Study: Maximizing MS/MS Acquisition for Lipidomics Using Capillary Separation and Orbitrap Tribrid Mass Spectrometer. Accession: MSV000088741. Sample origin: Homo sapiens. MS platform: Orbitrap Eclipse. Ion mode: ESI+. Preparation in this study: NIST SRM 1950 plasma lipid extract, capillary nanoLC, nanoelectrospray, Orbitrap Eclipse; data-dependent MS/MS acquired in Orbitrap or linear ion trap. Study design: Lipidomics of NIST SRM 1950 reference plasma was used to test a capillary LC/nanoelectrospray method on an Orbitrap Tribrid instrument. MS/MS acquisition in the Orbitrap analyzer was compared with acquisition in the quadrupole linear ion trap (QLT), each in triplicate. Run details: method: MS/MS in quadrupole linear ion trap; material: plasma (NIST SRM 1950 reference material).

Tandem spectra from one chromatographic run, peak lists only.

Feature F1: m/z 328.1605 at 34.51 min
(57.0690, 120)
(72.8951, 97)
(91.0430, 92)
(94.9980, 79)
(99.0071, 269)
(154.0590, 50)
(221.0820, 754)
(224.9380, 337)
(227.1911, 73)
(233.1030, 55)
(234.0980, 94)
(239.0140, 999)
(293.2530, 57)
(310.1680, 105)

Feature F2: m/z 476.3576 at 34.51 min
(72.9621, 142)
(149.0500, 664)
(167.0040, 511)
(221.0641, 838)
(225.0211, 857)
(226.9580, 130)
(239.1230, 999)
(281.0000, 177)
(295.0790, 821)
(299.0320, 984)
(313.2160, 156)
(355.1110, 142)
(369.1280, 904)
(381.3781, 397)

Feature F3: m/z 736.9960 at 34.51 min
(184.0191, 857)
(306.9860, 281)
(426.9340, 999)
(445.2790, 425)
(468.6681, 674)
(484.0791, 658)
(494.2730, 328)
(510.9131, 774)
(525.6551, 466)
(552.8500, 752)
(584.9731, 337)
(616.8100, 339)
(619.8470, 729)
(658.8281, 919)

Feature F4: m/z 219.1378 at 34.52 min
(54.9621, 75)
(58.8930, 42)
(82.8960, 66)
(83.9480, 65)
(100.0420, 999)
(100.9950, 72)
(111.0701, 135)
(112.0320, 175)
(128.0640, 36)
(155.0570, 77)
(155.9990, 187)
(160.0261, 50)
(173.1640, 41)
(174.0910, 142)

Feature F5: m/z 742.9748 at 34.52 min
(183.9800, 999)
(398.7461, 145)
(411.8271, 282)
(425.7560, 172)
(426.6510, 205)
(453.8750, 256)
(468.8330, 249)
(483.7331, 89)
(495.9090, 340)
(509.8061, 113)
(510.9020, 535)
(537.9930, 685)
(577.5810, 143)
(619.8831, 756)

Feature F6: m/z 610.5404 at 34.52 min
(69.0670, 351)
(239.9691, 333)
(285.1370, 314)
(307.3800, 278)
(313.3381, 484)
(314.3911, 298)
(337.2310, 366)
(338.4050, 321)
(355.0200, 955)
(355.8591, 592)
(356.2060, 908)
(412.2941, 358)
(555.4921, 408)
(576.6151, 999)

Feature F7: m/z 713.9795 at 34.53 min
(354.6900, 323)
(382.8541, 783)
(424.7440, 919)
(439.8730, 234)
(466.7401, 999)
(481.8160, 435)
(508.9700, 735)
(512.8060, 282)
(540.6700, 225)
(541.0400, 187)
(562.0021, 180)
(562.8491, 221)
(576.9321, 392)
(603.9680, 494)

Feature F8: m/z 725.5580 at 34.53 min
(146.8570, 88)
(184.1600, 28)
(202.1491, 28)
(216.0371, 36)
(361.2570, 38)
(362.1680, 37)
(517.2930, 36)
(542.5831, 999)
(543.0220, 29)
(612.7020, 31)
(613.5220, 127)
(666.5320, 679)
(667.0040, 45)
(669.5320, 39)

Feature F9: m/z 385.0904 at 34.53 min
(72.9731, 119)
(91.0410, 113)
(99.0131, 215)
(102.0900, 100)
(123.1220, 55)
(149.0480, 209)
(167.0510, 177)
(221.1120, 350)
(224.9330, 860)
(227.0270, 152)
(239.0721, 400)
(295.0211, 113)
(299.0270, 205)
(356.7940, 999)

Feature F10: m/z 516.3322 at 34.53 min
(83.0550, 40)
(85.0780, 72)
(89.1270, 40)
(100.0521, 27)
(102.0851, 999)
(119.1420, 242)
(123.0091, 30)
(127.0581, 52)
(135.0461, 68)
(183.9111, 33)
(327.1710, 152)
(355.1480, 306)
(384.8961, 44)
(415.3160, 67)

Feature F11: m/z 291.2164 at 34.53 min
(56.9660, 533)
(84.9730, 248)
(95.1220, 327)
(105.1030, 282)
(121.0340, 999)
(123.1150, 233)
(133.1660, 185)
(163.0630, 199)
(197.0940, 273)
(213.1111, 233)
(235.1040, 144)
(249.2260, 197)
(255.2990, 215)
(273.2030, 351)

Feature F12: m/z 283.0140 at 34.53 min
(54.9400, 102)
(88.0431, 360)
(142.0641, 999)

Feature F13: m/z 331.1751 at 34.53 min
(57.0250, 118)
(71.0030, 114)
(81.0900, 118)
(91.0030, 107)
(95.0490, 140)
(98.9300, 999)
(107.9470, 165)
(109.0450, 71)
(160.9640, 67)
(175.0531, 74)
(177.0140, 70)
(229.1270, 124)
(270.9951, 189)
(313.3390, 156)

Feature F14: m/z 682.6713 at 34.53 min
(278.3070, 157)
(314.3290, 306)
(332.4040, 61)
(383.4460, 210)
(409.3430, 150)
(496.2780, 99)
(553.2930, 101)
(577.5570, 125)
(609.3440, 117)
(626.4250, 61)
(628.6310, 69)
(646.6710, 147)
(664.2161, 61)
(664.7421, 999)

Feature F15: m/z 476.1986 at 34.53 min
(88.0470, 220)
(142.1020, 999)
(223.0970, 206)
(225.0131, 190)
(226.9920, 288)
(228.1001, 184)
(238.9450, 258)
(240.1511, 145)
(241.0260, 258)
(242.0200, 166)
(295.9550, 141)
(296.9661, 210)
(345.2410, 160)
(372.1180, 153)

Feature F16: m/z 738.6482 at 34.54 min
(86.1000, 40)
(184.1140, 999)
(185.0201, 231)
(186.2020, 36)
(313.2771, 83)
(451.9230, 38)
(467.5150, 36)
(508.7610, 45)
(599.6330, 187)
(617.9310, 67)
(628.6880, 41)
(681.5060, 100)
(722.8010, 37)
(723.6550, 38)

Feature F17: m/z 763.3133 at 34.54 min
(86.0580, 57)
(184.0311, 999)
(185.0440, 352)
(186.0771, 262)
(240.9971, 21)
(286.3050, 226)
(578.5350, 22)
(746.1900, 37)

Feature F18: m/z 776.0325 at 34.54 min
(316.2860, 295)
(384.8141, 548)
(399.7021, 271)
(426.7460, 488)
(441.8260, 258)
(468.7610, 426)
(483.9790, 286)
(511.0121, 999)
(514.8340, 633)
(542.9481, 615)
(578.9681, 562)
(592.1340, 256)
(605.9380, 473)
(716.0540, 457)

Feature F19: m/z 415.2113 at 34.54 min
(57.0720, 31)
(71.0270, 67)
(91.0240, 43)
(111.0531, 39)
(119.0731, 999)
(120.1090, 561)
(129.0340, 58)
(133.0931, 29)
(134.0581, 31)
(151.0501, 30)
(255.2320, 24)
(345.1150, 37)
(345.8730, 74)
(346.3151, 52)

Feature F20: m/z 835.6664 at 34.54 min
(124.9880, 21)
(146.9960, 55)
(184.0571, 999)
(185.1390, 136)
(612.6880, 21)
(630.7960, 30)
(651.5100, 20)
(652.6760, 564)
(776.6810, 336)

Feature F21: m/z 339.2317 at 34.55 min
(54.9420, 209)
(56.9991, 500)
(69.0240, 383)
(71.0790, 273)
(83.1091, 504)
(84.0110, 160)
(95.0760, 248)
(97.0841, 500)
(109.0640, 198)
(111.1260, 242)
(121.0480, 263)
(135.0551, 193)
(283.1830, 999)
(322.3760, 202)

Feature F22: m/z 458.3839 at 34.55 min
(71.0451, 129)
(88.0331, 223)
(109.0891, 230)
(121.1050, 105)
(127.0460, 999)
(153.0030, 147)
(180.9841, 397)
(185.1340, 117)
(199.1230, 418)
(203.0721, 406)
(308.2620, 652)
(315.1640, 116)
(358.9910, 85)
(402.6670, 121)

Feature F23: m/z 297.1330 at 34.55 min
(54.9390, 232)
(56.9571, 344)
(71.0400, 163)
(72.9940, 259)
(81.0170, 223)
(91.0300, 245)
(95.0530, 150)
(121.0930, 161)
(225.0590, 342)
(225.8330, 147)
(227.0280, 999)
(279.1740, 149)
(281.0340, 159)
(282.9280, 188)

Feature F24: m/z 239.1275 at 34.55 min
(56.9560, 294)
(69.0170, 156)
(70.9490, 139)
(72.9430, 155)
(81.0970, 131)
(83.0080, 171)
(88.9911, 205)
(91.0301, 738)
(94.9810, 198)
(104.9621, 398)
(109.1130, 208)
(123.0731, 223)
(132.9640, 152)
(221.1320, 999)

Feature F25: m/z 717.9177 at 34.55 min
(184.0570, 999)
(358.8311, 245)
(384.7670, 228)
(386.7640, 402)
(427.7320, 258)
(428.9960, 490)
(470.8921, 527)
(485.8260, 371)
(512.9661, 804)
(523.8710, 244)
(544.9070, 485)
(565.8691, 272)
(580.9820, 551)
(608.0070, 617)

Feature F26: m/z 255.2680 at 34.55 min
(54.9580, 407)
(69.0051, 999)
(71.0190, 345)
(81.1170, 388)
(83.0260, 539)
(95.1161, 377)
(97.1271, 387)
(109.1110, 549)
(122.9540, 349)
(137.1231, 323)
(142.1021, 356)
(171.0780, 315)
(195.1230, 388)
(199.1181, 697)

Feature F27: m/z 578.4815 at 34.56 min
(66.9980, 146)
(69.0220, 180)
(85.0580, 184)
(94.9821, 296)
(97.1140, 157)
(121.0240, 192)
(239.1541, 172)
(265.2910, 209)
(267.1350, 200)
(283.1970, 250)
(307.0161, 603)
(531.4300, 999)
(560.2100, 147)
(561.5030, 306)

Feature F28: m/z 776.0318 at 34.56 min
(386.7900, 406)
(428.8460, 723)
(470.9290, 699)
(485.8580, 374)
(512.9401, 974)
(516.8010, 431)
(517.2350, 224)
(543.8911, 206)
(544.8520, 587)
(566.8381, 310)
(580.9111, 674)
(593.8900, 204)
(607.9761, 405)
(718.0540, 999)

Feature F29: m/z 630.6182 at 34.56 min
(95.0410, 24)
(96.9870, 23)
(133.0480, 21)
(250.2680, 107)
(252.3190, 65)
(262.2701, 611)
(264.2860, 999)
(280.2290, 97)
(549.1480, 28)
(612.5310, 106)

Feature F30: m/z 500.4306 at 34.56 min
(55.9840, 27)
(58.8910, 28)
(74.0321, 999)
(185.0700, 38)
(203.1530, 125)
(306.1660, 24)
(309.2740, 27)
(346.1550, 31)
(444.1770, 64)
(447.3811, 29)

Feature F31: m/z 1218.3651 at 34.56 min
(149.0831, 144)
(285.0610, 316)
(285.7010, 103)
(286.1110, 111)
(298.9410, 304)
(299.3180, 181)
(300.0610, 117)
(355.0440, 999)
(356.0540, 598)
(358.9440, 773)
(360.1020, 237)
(429.0581, 135)
(429.4000, 80)
(429.9921, 130)

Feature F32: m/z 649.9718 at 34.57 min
(252.0600, 303)
(262.2861, 426)
(264.2790, 646)
(265.1731, 702)
(353.6951, 289)
(381.7050, 330)
(396.7510, 319)
(424.0300, 313)
(465.6781, 307)
(466.0660, 381)
(507.7900, 283)
(523.0160, 737)
(550.0000, 999)
(581.7571, 241)

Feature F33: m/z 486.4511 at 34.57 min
(59.9750, 999)
(88.0170, 70)
(100.9690, 71)
(102.0921, 209)
(120.0420, 68)
(129.0230, 77)
(143.0450, 72)
(185.1661, 96)
(286.2010, 65)
(356.8330, 75)
(358.7480, 119)
(402.9850, 87)
(405.2431, 81)
(415.1291, 70)

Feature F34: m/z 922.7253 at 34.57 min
(104.0610, 35)
(124.9151, 40)
(184.0460, 999)
(185.0210, 205)
(185.9480, 53)
(217.1810, 22)
(305.9220, 45)
(306.2400, 23)
(528.1160, 32)
(575.4081, 25)
(626.2900, 23)
(750.5660, 24)
(780.7480, 24)
(782.4270, 21)

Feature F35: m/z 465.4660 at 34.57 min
(56.9730, 758)
(69.0461, 486)
(71.0210, 999)
(85.0771, 628)
(97.0831, 695)
(111.1120, 580)
(134.9730, 479)
(139.1300, 474)
(149.0551, 795)
(167.0621, 502)
(219.2220, 982)
(360.9211, 544)
(362.0150, 871)
(381.6790, 510)

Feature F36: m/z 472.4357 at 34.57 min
(57.0551, 196)
(100.1341, 233)
(123.0710, 180)
(146.8510, 180)
(184.1310, 202)
(231.2630, 999)
(300.9521, 218)
(302.1130, 255)
(356.2280, 222)
(356.7410, 491)
(401.4560, 200)
(403.2261, 229)
(412.1410, 219)
(430.4281, 230)

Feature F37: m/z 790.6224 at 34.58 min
(86.0451, 49)
(183.9910, 999)
(185.0031, 234)
(186.0830, 124)
(731.5780, 53)

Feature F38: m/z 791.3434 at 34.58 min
(184.0600, 999)
(184.9900, 34)
(314.2820, 183)
(315.3020, 208)
(651.5860, 21)
(733.5300, 58)
(775.3500, 64)

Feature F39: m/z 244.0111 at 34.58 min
(54.9841, 762)
(72.9981, 266)
(83.1161, 999)
(111.9490, 67)
(114.0520, 27)
(130.0391, 31)
(140.9761, 44)
(157.9691, 43)
(159.9100, 197)
(161.9940, 35)
(188.0860, 60)
(197.9681, 39)
(216.0811, 72)
(226.1580, 54)

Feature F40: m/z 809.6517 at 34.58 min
(86.1141, 76)
(146.9330, 73)
(184.0741, 999)
(185.0311, 139)
(604.5370, 41)
(625.5640, 23)
(626.6130, 239)
(750.6121, 128)

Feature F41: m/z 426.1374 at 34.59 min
(69.0150, 68)
(85.0501, 110)
(101.1141, 213)
(123.1570, 76)
(202.1000, 59)
(228.8370, 141)
(270.9951, 99)
(277.0771, 74)
(331.1240, 82)
(349.1131, 64)
(354.9670, 135)
(355.8151, 999)
(383.8860, 244)
(409.2191, 62)

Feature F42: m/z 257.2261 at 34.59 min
(55.0651, 338)
(57.0650, 999)
(69.0080, 284)
(81.0950, 360)
(83.0100, 279)
(95.0780, 437)
(108.0610, 459)
(109.1360, 391)
(142.0110, 321)
(159.1710, 257)
(175.0900, 256)
(183.1230, 542)
(201.1210, 445)
(211.1381, 268)

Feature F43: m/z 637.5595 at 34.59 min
(250.1091, 78)
(265.2461, 999)
(282.2720, 162)
(283.2990, 151)
(337.0680, 80)
(338.2760, 127)
(339.2900, 208)
(340.2701, 251)
(525.3060, 241)
(581.1830, 317)
(581.4921, 229)
(602.6150, 227)
(619.4270, 104)
(619.8000, 241)

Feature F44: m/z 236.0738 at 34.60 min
(44.9430, 50)
(55.9110, 107)
(56.9820, 293)
(57.9431, 106)
(77.0480, 88)
(95.0711, 409)
(102.0310, 61)
(104.0720, 172)
(104.9970, 107)
(135.0190, 63)
(141.0770, 541)
(179.1720, 122)
(180.1411, 290)
(219.0410, 999)

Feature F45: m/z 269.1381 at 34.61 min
(43.0000, 146)
(55.0070, 519)
(55.9100, 155)
(56.9260, 748)
(68.9440, 139)
(71.0180, 345)
(95.0220, 129)
(97.0540, 140)
(99.0900, 999)
(100.0321, 697)
(109.0210, 134)
(158.0950, 355)
(168.1040, 138)
(210.1070, 132)

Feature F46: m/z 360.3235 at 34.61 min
(56.9680, 531)
(70.9590, 385)
(81.0260, 684)
(95.1001, 999)
(105.0190, 328)
(128.8770, 911)
(163.0430, 397)
(163.9571, 424)
(185.0121, 695)
(219.0241, 633)
(228.9951, 277)
(247.0670, 325)
(301.2560, 368)
(343.2010, 722)

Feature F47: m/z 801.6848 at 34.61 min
(86.1100, 62)
(109.1191, 21)
(125.0150, 31)
(184.1480, 999)
(185.1170, 205)
(186.0710, 83)
(620.5160, 38)
(657.5490, 22)
(744.5500, 26)

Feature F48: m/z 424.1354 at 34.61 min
(54.9180, 82)
(56.9130, 91)
(58.9971, 54)
(69.0401, 65)
(89.0250, 116)
(99.0981, 999)
(133.0231, 67)
(202.1431, 55)
(211.0770, 47)
(352.2690, 62)
(353.2800, 99)
(353.7390, 250)
(364.1160, 57)
(406.2010, 94)

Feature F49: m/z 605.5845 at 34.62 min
(71.0690, 47)
(81.1120, 56)
(82.9591, 71)
(85.0820, 48)
(95.1310, 107)
(97.1070, 70)
(108.9140, 44)
(225.2270, 107)
(264.2530, 167)
(265.2660, 221)
(299.3150, 912)
(346.3980, 999)
(570.6091, 845)
(605.5890, 517)

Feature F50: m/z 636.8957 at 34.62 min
(250.2200, 120)
(252.2820, 109)
(264.2881, 999)
(267.1690, 87)
(282.3200, 191)
(400.7690, 149)
(428.9611, 154)
(442.9020, 80)
(470.8351, 223)
(484.8400, 106)
(512.9480, 188)
(554.8400, 93)
(581.2770, 86)
(618.6970, 338)

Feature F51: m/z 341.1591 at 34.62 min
(54.9180, 158)
(56.9981, 269)
(68.9621, 46)
(71.0860, 135)
(72.9270, 500)
(81.0010, 69)
(83.0821, 77)
(85.0350, 91)
(91.0380, 453)
(95.1151, 75)
(97.0490, 67)
(99.0820, 999)
(109.1280, 40)
(325.0601, 189)

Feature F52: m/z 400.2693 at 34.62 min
(56.9990, 754)
(85.0490, 290)
(101.0281, 284)
(128.9590, 280)
(146.9900, 268)
(149.1431, 231)
(165.0440, 248)
(199.0410, 311)
(221.1820, 360)
(239.1181, 273)
(249.2191, 688)
(267.0960, 999)
(277.1931, 918)
(295.1790, 599)

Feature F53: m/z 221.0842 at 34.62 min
(44.9120, 51)
(56.9630, 74)
(69.0271, 41)
(72.9850, 167)
(74.9110, 84)
(90.9891, 165)
(93.0031, 94)
(95.0350, 39)
(107.0520, 53)
(120.9840, 62)
(148.9061, 999)
(163.0210, 46)
(177.0031, 80)
(209.0170, 90)

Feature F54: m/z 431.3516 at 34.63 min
(56.9650, 256)
(81.0740, 180)
(85.0750, 161)
(135.0271, 139)
(150.9071, 241)
(165.0940, 211)
(167.0800, 999)
(179.0330, 228)
(207.1181, 248)
(221.0690, 192)
(263.2541, 151)
(342.8740, 143)
(361.0140, 729)
(413.1071, 173)

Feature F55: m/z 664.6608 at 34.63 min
(284.2420, 47)
(414.7090, 79)
(439.1510, 74)
(440.1870, 168)
(495.2660, 340)
(496.3091, 999)
(498.9480, 117)
(513.7800, 87)
(540.9070, 167)
(551.3640, 159)
(552.3970, 687)
(608.4770, 460)
(622.8980, 96)
(646.7401, 341)

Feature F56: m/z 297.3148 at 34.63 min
(54.9240, 429)
(56.9800, 470)
(69.0431, 370)
(70.9660, 215)
(72.9330, 197)
(80.9820, 309)
(91.0380, 286)
(97.0481, 231)
(121.1050, 245)
(225.0600, 396)
(225.9940, 218)
(227.0381, 999)
(280.9640, 270)
(283.0201, 279)

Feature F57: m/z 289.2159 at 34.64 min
(54.9360, 117)
(56.9510, 209)
(69.0011, 123)
(71.0521, 125)
(85.0111, 120)
(99.0151, 401)
(109.1100, 103)
(118.9581, 132)
(121.0141, 188)
(123.0451, 174)
(135.0720, 118)
(247.1980, 163)
(271.1500, 319)
(289.2151, 999)

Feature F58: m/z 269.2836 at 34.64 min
(56.9540, 109)
(68.9761, 68)
(71.0400, 34)
(82.9921, 75)
(95.0170, 42)
(97.0920, 39)
(99.0910, 999)
(109.1141, 42)
(125.0200, 38)
(135.0730, 30)
(148.9271, 33)
(152.9070, 29)
(195.1080, 32)
(213.0421, 43)

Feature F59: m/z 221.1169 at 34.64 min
(56.9520, 111)
(58.0491, 75)
(73.0280, 907)
(73.9720, 556)
(86.9500, 88)
(91.0511, 999)
(92.0691, 670)
(95.9910, 77)
(137.0851, 94)
(138.0081, 117)
(162.0251, 134)
(179.9910, 149)
(194.1331, 107)
(207.0580, 73)

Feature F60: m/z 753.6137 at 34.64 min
(86.0780, 59)
(184.0661, 999)
(185.0271, 303)
(186.0611, 117)
(570.5701, 76)
(572.6090, 22)

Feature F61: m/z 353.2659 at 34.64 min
(56.9400, 223)
(68.9861, 120)
(70.9770, 218)
(83.0290, 145)
(85.0540, 75)
(95.1210, 81)
(97.1110, 130)
(99.1040, 212)
(109.0781, 106)
(111.0671, 89)
(121.1261, 73)
(308.3451, 79)
(335.2480, 136)
(353.2610, 999)

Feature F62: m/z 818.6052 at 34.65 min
(86.0391, 65)
(125.1131, 23)
(184.0800, 999)
(185.0741, 104)
(186.1080, 66)
(635.6030, 63)
(759.5330, 112)
(800.4041, 20)

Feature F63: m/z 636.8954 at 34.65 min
(252.1740, 147)
(253.1541, 160)
(264.2621, 999)
(265.3080, 657)
(282.2860, 163)
(283.2520, 149)
(385.7680, 195)
(387.8220, 204)
(401.8820, 162)
(429.7860, 161)
(471.7890, 204)
(513.8051, 361)
(555.9880, 189)
(619.5900, 466)

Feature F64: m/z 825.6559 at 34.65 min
(86.0010, 71)
(101.9950, 21)
(124.9230, 23)
(184.0410, 999)
(184.9750, 74)
(305.9401, 134)
(551.2460, 28)
(564.2670, 24)
(642.6091, 69)
(766.4780, 52)
(766.8710, 31)

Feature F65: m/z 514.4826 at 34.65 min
(70.9401, 44)
(85.0330, 42)
(88.0861, 999)
(100.0260, 65)
(102.1341, 54)
(356.7250, 341)
(374.7491, 47)
(382.7021, 42)
(385.0430, 68)
(399.0351, 42)
(399.6590, 99)
(426.8190, 94)
(431.0251, 45)
(441.7900, 78)

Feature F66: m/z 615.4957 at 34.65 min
(133.1491, 350)
(264.3020, 820)
(265.2730, 289)
(278.2600, 462)
(313.1870, 301)
(354.1440, 329)
(355.6920, 396)
(383.8580, 910)
(398.9330, 331)
(425.8240, 999)
(467.7380, 642)
(468.1500, 335)
(509.8310, 509)
(580.7510, 330)

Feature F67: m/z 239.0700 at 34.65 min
(44.9080, 424)
(56.9970, 624)
(69.0600, 293)
(73.0590, 421)
(81.1011, 189)
(89.1251, 440)
(91.0090, 758)
(95.0561, 366)
(105.0770, 517)
(109.1050, 286)
(123.1180, 477)
(133.1360, 205)
(163.0381, 241)
(221.1090, 999)

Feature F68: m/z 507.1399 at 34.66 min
(81.1030, 84)
(102.0371, 95)
(109.1061, 82)
(123.0490, 999)
(123.9661, 427)
(184.1920, 230)
(328.0211, 118)
(353.6710, 635)
(381.8980, 833)
(412.1620, 239)
(423.6620, 259)
(465.8990, 201)
(472.3761, 91)
(490.2941, 305)

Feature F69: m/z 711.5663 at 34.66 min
(121.0260, 42)
(166.1960, 36)
(315.2271, 36)
(475.9120, 37)
(506.9640, 46)
(528.5551, 77)
(570.2081, 106)
(570.5770, 999)
(587.6040, 37)
(587.9970, 43)
(599.4410, 147)
(655.3600, 67)
(655.6770, 100)
(711.5760, 336)

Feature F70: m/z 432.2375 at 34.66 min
(56.9871, 297)
(68.9480, 87)
(71.0870, 522)
(85.0680, 563)
(98.9470, 540)
(119.0520, 999)
(120.1610, 503)
(123.1471, 135)
(135.0640, 331)
(141.0320, 163)
(148.9630, 482)
(167.0731, 186)
(208.8311, 108)
(227.1980, 93)

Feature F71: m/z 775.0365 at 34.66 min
(184.0750, 196)
(314.3000, 710)
(315.2961, 999)
(425.7880, 135)
(467.8620, 113)
(482.7980, 109)
(483.9111, 62)
(509.9731, 298)
(513.8380, 98)
(525.8100, 68)
(542.0190, 133)
(577.9070, 106)
(604.9980, 152)
(714.9550, 232)

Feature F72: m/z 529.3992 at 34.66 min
(104.0230, 780)
(184.1140, 999)
(346.1671, 42)
(511.4480, 238)

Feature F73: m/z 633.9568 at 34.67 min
(264.2680, 304)
(265.2310, 199)
(278.2940, 999)
(279.2860, 795)
(383.6960, 340)
(398.7610, 149)
(425.8060, 194)
(440.8410, 140)
(467.8420, 281)
(509.8560, 360)
(510.7910, 138)
(524.9191, 241)
(552.0410, 281)
(615.7510, 172)

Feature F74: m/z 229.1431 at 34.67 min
(54.9590, 209)
(57.0090, 127)
(69.0220, 474)
(71.0090, 55)
(83.0780, 94)
(88.1130, 239)
(95.0970, 109)
(100.0680, 999)
(100.9560, 71)
(108.0370, 186)
(114.0980, 202)
(115.0150, 177)
(144.9721, 72)
(150.9440, 119)

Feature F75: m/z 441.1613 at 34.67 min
(71.0971, 80)
(80.9560, 55)
(95.1031, 68)
(99.0551, 999)
(121.0310, 75)
(159.1110, 163)
(180.9660, 66)
(265.2570, 72)
(352.1630, 437)
(356.7420, 244)
(357.9921, 61)
(370.7191, 139)
(381.3370, 194)
(385.3111, 61)

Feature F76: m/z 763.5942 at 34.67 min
(71.0330, 23)
(87.0151, 20)
(125.0391, 41)
(184.0470, 999)
(185.0070, 286)
(186.0690, 196)
(187.1080, 25)
(286.3540, 91)
(746.4501, 22)

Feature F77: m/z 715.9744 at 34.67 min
(358.8320, 331)
(386.7650, 769)
(401.6930, 267)
(427.7270, 284)
(428.7670, 999)
(443.7440, 376)
(470.8340, 873)
(485.8900, 404)
(512.8721, 912)
(516.9011, 440)
(523.8690, 322)
(544.7960, 481)
(580.9741, 521)
(607.9990, 616)

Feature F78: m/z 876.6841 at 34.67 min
(86.0920, 63)
(103.9640, 33)
(163.0971, 59)
(184.0500, 999)
(184.9091, 30)
(306.0591, 41)
(307.1490, 55)
(449.4991, 79)
(450.3430, 103)
(577.5350, 118)
(603.6160, 97)
(625.6320, 34)
(673.5050, 36)
(876.6710, 124)

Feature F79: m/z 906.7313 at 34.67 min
(86.0830, 81)
(104.0631, 90)
(134.8770, 54)
(184.0320, 999)
(185.1161, 74)
(305.9060, 299)
(306.3640, 64)
(344.2040, 49)
(507.8640, 40)
(610.4830, 34)
(622.4170, 44)
(625.6060, 50)
(764.6921, 42)
(890.4391, 50)

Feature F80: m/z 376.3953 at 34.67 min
(56.9780, 162)
(71.0500, 124)
(88.1081, 131)
(95.0301, 161)
(99.1070, 174)
(102.0081, 139)
(135.0771, 138)
(142.0630, 161)
(147.1641, 175)
(171.1790, 186)
(174.9730, 122)
(341.3110, 185)
(358.2120, 289)
(376.3910, 999)

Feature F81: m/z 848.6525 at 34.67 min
(148.9431, 144)
(167.0450, 200)
(184.1270, 999)
(221.0560, 373)
(225.0271, 236)
(226.0621, 105)
(227.0200, 100)
(238.8820, 256)
(239.2100, 137)
(241.1720, 186)
(296.1781, 110)
(297.1720, 162)
(299.1590, 245)
(848.6570, 501)

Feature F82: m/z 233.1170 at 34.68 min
(56.9821, 999)
(58.9140, 274)
(68.9560, 331)
(105.0371, 242)
(135.0240, 303)
(145.0520, 247)
(162.9861, 213)
(173.0051, 217)
(175.0540, 214)
(177.0021, 637)
(178.0590, 189)
(187.2100, 428)
(214.9740, 282)
(219.0801, 223)

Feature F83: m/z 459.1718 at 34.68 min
(73.0640, 219)
(119.0300, 261)
(149.0300, 499)
(150.1610, 206)
(159.0641, 999)
(167.0410, 509)
(221.1380, 356)
(222.1830, 263)
(225.0840, 504)
(226.0311, 387)
(239.1620, 356)
(240.1040, 495)
(300.1370, 687)
(383.4141, 778)

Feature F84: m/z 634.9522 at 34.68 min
(95.0680, 20)
(266.3020, 999)
(284.3080, 154)
(356.7770, 25)
(384.8450, 43)
(468.7990, 51)
(483.8250, 28)
(510.9131, 35)
(552.9620, 56)
(616.6931, 641)

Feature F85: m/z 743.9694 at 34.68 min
(384.8801, 115)
(399.6800, 109)
(412.7600, 360)
(427.9821, 100)
(441.6750, 93)
(454.7340, 404)
(469.9660, 201)
(483.8410, 140)
(496.8690, 472)
(511.8700, 652)
(525.9550, 131)
(538.9340, 999)
(578.9060, 106)
(620.8610, 906)

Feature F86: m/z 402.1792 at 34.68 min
(99.0611, 999)
(100.0540, 304)
(149.1290, 162)
(171.1200, 344)
(185.0791, 163)
(221.0501, 195)
(222.0720, 232)
(225.0640, 468)
(226.0741, 600)
(239.0130, 219)
(240.0771, 366)
(296.0210, 470)
(299.9620, 157)
(314.0280, 196)

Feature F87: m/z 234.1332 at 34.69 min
(44.9691, 248)
(54.9460, 105)
(56.9431, 165)
(85.1201, 82)
(89.0550, 78)
(99.0081, 73)
(111.0410, 452)
(128.9140, 62)
(147.0321, 171)
(154.9790, 546)
(173.0181, 865)
(199.1271, 90)
(216.2680, 57)
(217.0910, 999)

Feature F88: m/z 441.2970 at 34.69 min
(56.9320, 35)
(69.0410, 35)
(83.0410, 43)
(99.0711, 809)
(153.1210, 41)
(159.1160, 118)
(181.1660, 47)
(265.3190, 48)
(315.0740, 47)
(329.0480, 43)
(352.0360, 364)
(381.1601, 110)
(385.1301, 51)
(441.2950, 999)

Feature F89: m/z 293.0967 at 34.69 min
(56.9340, 113)
(59.0360, 230)
(70.9610, 75)
(83.0681, 70)
(95.0551, 108)
(101.0161, 999)
(109.0741, 74)
(121.0211, 113)
(122.9820, 723)
(135.1061, 79)
(149.0130, 276)
(177.0871, 68)
(193.1280, 65)
(233.2110, 111)

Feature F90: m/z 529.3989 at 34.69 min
(102.1110, 250)
(102.9570, 60)
(104.0730, 686)
(184.0500, 999)
(185.0541, 204)
(234.9000, 61)
(278.0360, 85)
(367.1530, 68)
(369.4200, 92)
(390.9021, 62)
(418.4700, 55)
(458.3370, 62)
(459.2710, 63)
(512.3990, 152)

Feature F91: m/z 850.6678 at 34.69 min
(85.9950, 103)
(125.0470, 35)
(133.0960, 42)
(184.0030, 999)
(185.2041, 45)
(226.0690, 29)
(226.9871, 43)
(238.8710, 32)
(551.5291, 68)
(577.5430, 45)
(667.6030, 132)
(668.3980, 51)
(782.6031, 39)
(791.6721, 56)
